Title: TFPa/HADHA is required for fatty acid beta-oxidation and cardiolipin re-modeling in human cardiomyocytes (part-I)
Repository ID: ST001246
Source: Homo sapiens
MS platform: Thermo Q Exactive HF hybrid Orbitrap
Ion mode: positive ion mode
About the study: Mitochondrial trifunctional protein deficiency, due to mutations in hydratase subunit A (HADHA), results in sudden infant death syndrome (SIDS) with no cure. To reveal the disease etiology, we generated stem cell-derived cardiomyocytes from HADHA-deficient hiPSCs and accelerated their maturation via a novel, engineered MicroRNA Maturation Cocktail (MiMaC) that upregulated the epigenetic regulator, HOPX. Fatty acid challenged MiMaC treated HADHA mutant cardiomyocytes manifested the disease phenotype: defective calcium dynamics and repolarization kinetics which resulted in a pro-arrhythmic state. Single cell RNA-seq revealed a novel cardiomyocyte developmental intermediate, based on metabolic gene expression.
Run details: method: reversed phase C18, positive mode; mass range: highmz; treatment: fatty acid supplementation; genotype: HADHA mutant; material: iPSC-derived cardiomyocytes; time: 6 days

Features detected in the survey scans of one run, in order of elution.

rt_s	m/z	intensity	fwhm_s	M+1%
396	1587.216	3.1e5	2	-
396	1454.191	1.6e5	3	91
396	1232.451	1.5e5	4	145
396	1244.969	1.3e5	3	214
396	1638.321	1.3e5	1	-
396	1629.216	1.1e5	1	112
396	1287.462	9.1e4	2	130
396	1428.177	8.8e4	3	84
396	1625.764	8.7e4	2	-
396	1480.205	7.8e4	3	93
396	1231.971	7.5e4	1	-
396	1202.983	7.4e4	3	155
396	1548.239	6.5e4	1	64
396	1262.925	6.5e4	2	-
396	1672.197	6.4e4	2	46
396	1637.215	5.7e4	1	-
396	1261.428	5.4e4	2	135
396	1750.198	5.3e4	1	-
396	1685.249	5.3e4	1	-
396	1711.269	5.1e4	1	-
396	1211.752	5.0e4	5	-
396	1253.933	4.7e4	3	119
396	1204.483	4.6e4	3	-
396	1997.062	4.6e4	1	-
396	1266.444	4.3e4	1	79
396	1249.412	4.1e4	2	-
396	1240.924	6.0e4	2	71
396	1664.230	4.7e4	2	-
396	1273.960	4.5e4	2	214
396	1227.916	4.4e4	3	98
396	1303.921	3.8e4	2	-
397	1613.233	8.7e4	1	-
397	1260.957	4.3e4	1	-
397	1436.180	4.2e4	1	49
397	1316.942	4.0e4	2	101
397	1257.390	3.5e4	2	-
397	1243.995	4.1e4	1	-
398	1617.197	3.7e4	2	61
406	1246.111	3.5e4	3	88
407	1312.069	1.5e5	4	91
